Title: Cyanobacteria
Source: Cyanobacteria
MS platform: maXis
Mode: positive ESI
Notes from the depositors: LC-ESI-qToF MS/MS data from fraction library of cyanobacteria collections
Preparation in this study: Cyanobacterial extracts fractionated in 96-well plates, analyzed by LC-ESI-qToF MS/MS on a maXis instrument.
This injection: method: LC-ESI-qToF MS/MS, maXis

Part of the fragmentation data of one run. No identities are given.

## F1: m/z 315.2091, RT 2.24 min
{"mz": [111.0474, 142.9418, 189.1627, 196.9816, 197.9501, 211.9961, 230.9042, 236.1364, 256.2627, 263.2344, 266.9953, 272.9545, 273.1747, 276.9693, 295.2159, 296.1807, 312.2595, 313.2111], "intensity": [644, 564, 580, 999, 773, 741, 805, 741, 403, 999, 709, 773, 564, 757, 596, 709, 580, 693]}

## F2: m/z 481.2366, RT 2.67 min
{"mz": [231.1369, 283.8620, 287.0351, 357.9125, 358.9106, 381.1469, 414.2690, 421.8391, 438.1547, 441.3213, 448.9607], "intensity": [799, 821, 955, 999, 888, 844, 910, 910, 866, 799, 910]}

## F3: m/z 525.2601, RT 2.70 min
{"mz": [293.9625, 330.8623, 331.2569, 374.0336, 375.2196, 407.8715, 414.8441, 436.8937, 441.2877, 481.9366, 484.8410, 491.2270, 522.2734, 522.5553, 523.2787], "intensity": [722, 568, 753, 722, 814, 661, 860, 753, 845, 584, 860, 645, 538, 599, 999]}

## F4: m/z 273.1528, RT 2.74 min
{"mz": [112.0704, 143.9875, 158.9609, 162.9031, 165.0201, 171.0260, 174.9024, 177.1605, 185.8902, 193.9745, 197.0605, 214.0398, 214.9138, 215.0860, 219.0989, 219.1725, 226.2296, 230.0066, 231.1183, 232.9002, 237.1151, 253.1547, 253.9499, 255.1497, 255.2116, 256.2154, 271.0758, 271.1161, 271.1271, 271.1512, 271.1801], "intensity": [724, 620, 775, 689, 827, 706, 758, 947, 689, 672, 930, 672, 620, 689, 741, 775, 827, 620, 706, 827, 637, 672, 637, 603, 654, 810, 965, 672, 654, 999, 844]}

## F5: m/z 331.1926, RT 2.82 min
{"mz": [95.0866, 113.1070, 133.0960, 135.0031, 143.0319, 147.1175, 153.0090, 172.0553, 176.9779, 183.0315, 194.0919, 196.9768, 209.0398, 211.9870, 216.0558, 219.1815, 230.0037, 230.9521, 244.9137, 247.0261, 248.8932, 252.8890, 258.9487, 263.2081, 264.9280, 267.2159, 270.0953, 270.2293, 271.1328, 287.1931, 304.9684, 329.0755, 329.2026, 329.2482, 329.3076], "intensity": [757, 644, 596, 805, 628, 773, 677, 580, 741, 677, 612, 628, 709, 612, 902, 693, 805, 757, 612, 580, 661, 693, 999, 628, 773, 773, 789, 693, 596, 886, 564, 725, 902, 596, 983]}

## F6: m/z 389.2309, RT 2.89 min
{"mz": [149.0209, 157.9142, 167.0319, 244.0116, 255.0037, 271.1904, 279.1583, 284.2606, 285.1737, 288.1413, 303.1263, 327.1903, 329.1813, 330.2831, 339.2155, 351.1728, 353.1778, 362.0793, 371.2220, 374.1101, 383.1921, 387.1973], "intensity": [341, 333, 999, 412, 333, 325, 301, 285, 373, 317, 325, 246, 349, 349, 277, 333, 301, 277, 357, 301, 277, 254]}

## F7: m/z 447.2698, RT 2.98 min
{"mz": [156.9957, 166.0904, 178.1127, 225.1062, 256.0598, 324.0509, 350.8900, 375.9445, 395.0758, 427.7642, 445.2417], "intensity": [999, 749, 803, 660, 696, 660, 624, 767, 731, 713, 785]}

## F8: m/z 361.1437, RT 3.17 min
{"mz": [136.9336, 158.9651, 159.9662, 173.8374, 185.1319, 190.8821, 226.8949, 227.1526, 249.0381, 286.9441, 301.1798, 358.2025, 359.1801, 359.2243], "intensity": [396, 396, 435, 346, 504, 386, 376, 415, 356, 396, 376, 396, 415, 999]}

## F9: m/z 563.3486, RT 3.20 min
{"mz": [159.9612, 199.0630, 227.9571, 270.9794, 271.9562, 321.2424, 334.2367, 355.3616, 356.9160, 366.9153, 390.9507, 428.8928, 446.2923, 475.8462, 504.8668, 520.0167, 537.1459, 540.0177], "intensity": [724, 706, 689, 931, 896, 655, 741, 637, 758, 878, 689, 706, 827, 637, 655, 724, 999, 844]}

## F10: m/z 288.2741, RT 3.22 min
{"mz": [90.8686, 98.0941, 99.0976, 102.0957, 120.1043, 140.1018, 144.1026, 152.9492, 160.1375, 171.9411, 184.9895, 201.0441, 206.0767, 214.9175, 215.1159, 231.0616, 237.0987, 242.1079, 242.2472, 244.2624, 245.0203, 245.1137, 246.2676, 263.1249, 269.2564, 271.0255, 273.2185, 286.2786, 286.3082], "intensity": [373, 339, 373, 406, 398, 390, 406, 415, 313, 356, 313, 390, 432, 322, 296, 364, 390, 339, 330, 415, 322, 373, 356, 313, 440, 406, 550, 466, 999]}

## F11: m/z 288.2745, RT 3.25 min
{"mz": [85.0698, 120.1004, 140.1027, 144.1022, 145.1002, 146.1229, 151.0090, 158.1172, 162.0186, 187.1514, 188.0016, 196.1461, 197.1169, 204.9386, 212.2353, 223.0961, 226.1883, 240.0690, 245.1292, 247.0955, 247.9406, 251.1777, 251.2093, 265.2429, 271.2055, 273.1387, 273.2153, 285.2906, 286.1428, 286.2437, 286.2837, 286.3146], "intensity": [173, 124, 145, 183, 176, 197, 149, 135, 149, 169, 228, 187, 149, 138, 162, 121, 152, 159, 162, 142, 166, 121, 145, 121, 159, 131, 135, 135, 166, 128, 97, 999]}

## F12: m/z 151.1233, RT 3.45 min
{"mz": [91.0544, 107.0728, 120.0755, 121.0845, 124.0181, 131.9967, 134.1004, 134.9433, 135.1033, 136.1021], "intensity": [148, 129, 101, 267, 185, 113, 122, 166, 999, 135]}

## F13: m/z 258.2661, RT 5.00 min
{"mz": [99.0837, 133.0848, 137.1340, 160.9845, 163.1728, 189.1244, 189.1682, 191.0307, 192.8858, 193.2313, 196.0151, 200.0748, 215.9072, 218.0083, 239.1696, 243.2110, 256.2137, 256.2654, 256.2979], "intensity": [325, 350, 358, 408, 300, 366, 375, 433, 400, 383, 333, 300, 450, 341, 541, 300, 466, 999, 999]}

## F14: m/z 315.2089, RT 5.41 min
{"mz": [139.0393, 145.1121, 165.0230, 171.0056, 196.9716, 203.9401, 227.1587, 229.0487, 230.8891, 236.9931, 237.0973, 248.9032, 250.9255, 258.9269, 266.9108, 280.2303, 295.1851, 295.2398, 313.1799, 313.2039], "intensity": [465, 604, 650, 534, 639, 511, 418, 453, 534, 523, 476, 546, 511, 500, 418, 627, 650, 581, 999, 372]}

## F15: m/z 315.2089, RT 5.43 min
{"mz": [107.9641, 133.9860, 144.0977, 191.0004, 208.9712, 224.0688, 224.1284, 226.9698, 234.8876, 257.1914, 294.9151, 313.2119], "intensity": [368, 389, 271, 361, 326, 382, 305, 278, 326, 250, 278, 999]}

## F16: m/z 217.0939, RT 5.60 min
{"mz": [97.9916, 121.0080, 138.9713, 147.0985, 156.9834, 157.0283, 173.0881, 175.0805, 175.9344, 176.9333, 183.0669, 198.0622, 211.1454, 211.2119, 215.0924, 215.1297], "intensity": [646, 569, 707, 999, 722, 584, 784, 692, 615, 569, 538, 676, 630, 599, 845, 584]}

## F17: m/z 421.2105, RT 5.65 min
{"mz": [128.9450, 144.0644, 288.9260, 295.1921, 326.8832, 339.2054, 353.0665, 359.2163, 375.2124, 419.1820, 419.2798], "intensity": [878, 913, 999, 948, 844, 792, 792, 620, 620, 517, 500]}

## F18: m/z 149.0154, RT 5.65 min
{"mz": [48.9236, 92.9379, 94.0730, 105.0629, 119.9337, 120.0797, 123.1049, 130.0067, 132.0060, 134.0947, 135.1048, 136.1098, 141.1492], "intensity": [135, 142, 121, 156, 131, 135, 138, 142, 152, 474, 999, 173, 211]}

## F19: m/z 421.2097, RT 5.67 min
{"mz": [146.9814, 149.0235, 191.0748, 221.0624, 227.0090, 230.9437, 305.9394, 321.1335, 322.1418, 331.1984, 332.8998, 337.1312, 342.1948, 365.1761, 396.8581, 405.3008, 412.4292, 419.1798, 419.2287], "intensity": [562, 500, 612, 449, 474, 687, 575, 999, 537, 500, 500, 487, 474, 449, 625, 549, 474, 437, 612]}

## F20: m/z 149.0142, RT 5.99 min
{"mz": [105.9543, 106.0665, 115.0537, 120.0884, 123.9661, 124.0071, 124.1135, 132.0037, 133.0802, 133.9584, 134.0947, 135.1047], "intensity": [130, 109, 114, 114, 261, 100, 152, 168, 95, 100, 95, 999]}

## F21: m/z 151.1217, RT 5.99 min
{"mz": [107.0708, 108.0799, 120.0821, 120.1145, 121.0814, 129.9885, 134.0968, 134.1213, 134.9365, 135.1024, 135.1226, 136.1089, 148.0434, 149.0230, 149.1445], "intensity": [138, 161, 197, 197, 189, 169, 366, 236, 193, 999, 275, 189, 157, 228, 149]}

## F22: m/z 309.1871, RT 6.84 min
{"mz": [109.0978, 149.0204, 149.0983, 167.0380, 207.0917, 221.1513, 226.9549, 229.0788, 230.0012, 230.8982, 240.2015, 248.9785, 263.2409, 264.3137, 265.1067, 266.9108, 269.0894, 284.8882, 307.0712, 307.1803, 307.2247], "intensity": [521, 623, 608, 623, 507, 652, 811, 898, 637, 536, 579, 579, 767, 854, 550, 825, 956, 623, 623, 999, 579]}

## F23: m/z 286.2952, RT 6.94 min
{"mz": [60.0499, 97.0850, 111.1171, 117.0750, 120.9906, 136.1225, 141.8854, 141.9589, 145.1291, 151.9813, 159.9815, 160.1300, 197.0836, 199.2092, 220.9359, 230.1976, 231.1041, 237.1987, 245.0951, 247.1614, 251.9700, 257.0674, 258.9041, 273.2080, 277.0757, 284.2392, 284.2888, 284.3284], "intensity": [432, 365, 461, 432, 375, 375, 336, 864, 547, 413, 605, 461, 547, 346, 471, 375, 509, 432, 471, 336, 394, 519, 375, 375, 346, 384, 663, 999]}

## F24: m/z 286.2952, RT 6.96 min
{"mz": [144.0907, 146.1205, 179.9845, 185.1375, 187.1678, 191.1986, 213.9910, 222.1107, 243.8849, 267.8674, 268.3235, 269.1454, 269.2727, 284.2958, 284.3301], "intensity": [569, 790, 569, 638, 652, 610, 486, 652, 694, 583, 610, 583, 541, 749, 999]}

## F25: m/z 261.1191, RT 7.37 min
{"mz": [109.1014, 144.9825, 148.9767, 158.9661, 201.9615, 216.0385, 220.9406, 232.1087, 232.1784, 239.8806, 258.2771, 259.0744, 259.2820], "intensity": [624, 500, 420, 488, 545, 522, 590, 454, 692, 443, 511, 443, 999]}

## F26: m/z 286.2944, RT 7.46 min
{"mz": [113.0605, 156.8935, 172.1129, 174.1416, 197.0747, 201.1932, 203.0685, 217.0544, 219.0874, 220.9341, 243.9248, 265.0966, 265.9006, 269.1775, 269.3096, 271.1755, 284.2930, 284.3249], "intensity": [999, 839, 803, 856, 660, 749, 874, 839, 785, 821, 856, 678, 625, 660, 625, 928, 589, 999]}

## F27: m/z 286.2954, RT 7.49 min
{"mz": [63.9166, 97.9954, 145.1168, 158.1145, 171.1382, 215.2060, 220.9319, 220.9539, 221.1922, 232.0694, 243.9280, 266.2739, 269.2426, 283.8687, 284.2943, 284.3274, 284.3549], "intensity": [377, 349, 286, 265, 300, 265, 503, 196, 300, 293, 258, 244, 244, 258, 328, 999, 314]}

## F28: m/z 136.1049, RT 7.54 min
{"mz": [96.0728, 103.0273, 106.0623, 119.0722, 120.0801, 120.8722, 121.0875, 124.1222, 134.0994], "intensity": [198, 262, 235, 294, 326, 187, 999, 224, 278]}

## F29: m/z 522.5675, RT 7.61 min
{"mz": [158.9635, 188.0884, 213.0688, 218.1312, 223.0540, 226.9454, 228.0587, 270.3212, 283.1982, 298.0936, 298.8911, 327.0550, 340.9068, 373.8869, 394.8302, 414.2602, 421.2216, 429.9348, 451.1715, 461.7681, 499.1421, 501.7502, 519.3350, 520.8142, 520.9050], "intensity": [848, 811, 886, 999, 867, 942, 848, 923, 716, 716, 697, 867, 867, 773, 923, 697, 697, 716, 999, 867, 848, 773, 528, 678, 697]}

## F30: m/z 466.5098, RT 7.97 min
{"mz": [141.1677, 156.0769, 176.8560, 258.2479, 260.9469, 271.0768, 275.1207, 276.9354, 300.0614, 378.2462, 385.2859, 408.3248, 420.3235, 427.2450, 433.2368, 463.1753, 463.2662, 463.3723, 463.7533, 463.7780, 464.2866], "intensity": [257, 245, 273, 223, 206, 257, 240, 273, 201, 201, 257, 229, 273, 212, 229, 273, 268, 212, 290, 999, 324]}

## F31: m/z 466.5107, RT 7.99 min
{"mz": [151.0504, 162.0614, 242.2839, 254.1468, 283.1918, 301.0346, 331.9378, 378.1927, 379.2032, 382.8537, 384.3227, 395.9303, 396.8969, 397.2259, 405.1237, 407.8152, 423.2334, 427.3239, 429.8239, 435.3438, 442.1922, 449.0194, 449.2302, 462.0080, 463.2190, 463.2683, 463.3062, 463.7686, 463.8101, 464.3103, 464.3929], "intensity": [884, 802, 802, 999, 852, 639, 835, 622, 769, 573, 655, 573, 688, 835, 753, 737, 868, 802, 671, 606, 835, 721, 721, 606, 622, 852, 769, 884, 999, 835, 589]}

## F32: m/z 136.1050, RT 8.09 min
{"mz": [108.0801, 115.9683, 120.0799, 121.0887, 122.0940, 134.1015], "intensity": [230, 264, 230, 999, 337, 269]}

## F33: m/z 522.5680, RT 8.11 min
{"mz": [226.1168, 270.3154, 283.1759, 287.0289, 317.9245, 357.2173, 417.2962, 435.2412, 459.4726, 480.1749, 520.1581], "intensity": [582, 999, 427, 359, 504, 407, 494, 349, 465, 359, 427]}

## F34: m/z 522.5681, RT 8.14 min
{"mz": [226.9610, 271.3137, 329.2399, 390.8368, 400.1622, 417.1536, 433.6940, 439.8184, 442.2458, 461.2436, 474.7143, 479.1678, 500.1618, 500.3087, 503.2946, 520.3187, 520.5433, 520.8247], "intensity": [521, 577, 591, 507, 577, 507, 661, 507, 507, 577, 661, 549, 521, 703, 619, 999, 549, 661]}

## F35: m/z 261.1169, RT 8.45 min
{"mz": [187.0613, 197.1278, 201.9135, 202.0860, 202.1312, 203.1139, 208.1377, 217.9933, 219.1021, 222.1488, 222.9918, 236.0291, 237.1338, 258.0341, 258.2771, 259.0773, 259.1140, 259.2820], "intensity": [500, 513, 661, 580, 500, 472, 729, 500, 675, 634, 553, 648, 486, 526, 648, 702, 999, 715]}

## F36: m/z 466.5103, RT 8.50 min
{"mz": [157.0785, 215.9574, 226.9450, 242.2909, 243.9454, 265.9599, 271.3239, 333.2451, 367.1943, 367.2553, 391.1601, 400.2116, 408.1983, 423.0179, 427.9959, 429.3924, 463.3030, 463.7786, 464.3113], "intensity": [830, 661, 784, 599, 584, 645, 907, 999, 553, 784, 676, 584, 722, 569, 753, 569, 630, 661, 492]}

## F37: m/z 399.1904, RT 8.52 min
{"mz": [150.9701, 177.1586, 226.9540, 262.9190, 283.2672, 309.1670, 368.2242, 374.0229, 397.1896, 397.2200, 397.2587], "intensity": [691, 854, 818, 654, 617, 672, 999, 799, 672, 672, 763]}

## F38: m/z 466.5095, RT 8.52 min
{"mz": [171.1490, 189.0180, 213.1916, 226.9612, 243.2796, 258.8936, 271.2845, 391.1834, 399.2081, 409.3163, 442.1711, 463.2727, 463.7942, 464.3080, 464.3728], "intensity": [494, 433, 710, 446, 446, 518, 458, 458, 903, 614, 458, 999, 542, 506, 578]}

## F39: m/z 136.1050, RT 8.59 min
{"mz": [61.9282, 103.0557, 106.0634, 120.0790, 121.0894, 122.0887, 134.1035], "intensity": [107, 118, 188, 216, 999, 275, 154]}

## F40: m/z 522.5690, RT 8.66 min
{"mz": [150.1228, 155.1021, 177.0574, 201.0327, 270.2888, 270.3127, 272.2778, 272.3205, 283.2725, 303.1547, 329.2686, 367.1440, 368.2312, 378.2474, 385.2559, 421.5044, 444.4659, 455.3064, 457.1082, 477.8054, 480.9679, 489.3684, 502.1926, 504.3170, 519.3547, 520.5713, 520.8881], "intensity": [697, 909, 727, 606, 530, 636, 712, 545, 545, 560, 999, 606, 575, 651, 666, 666, 681, 530, 560, 606, 590, 848, 757, 545, 530, 803, 560]}
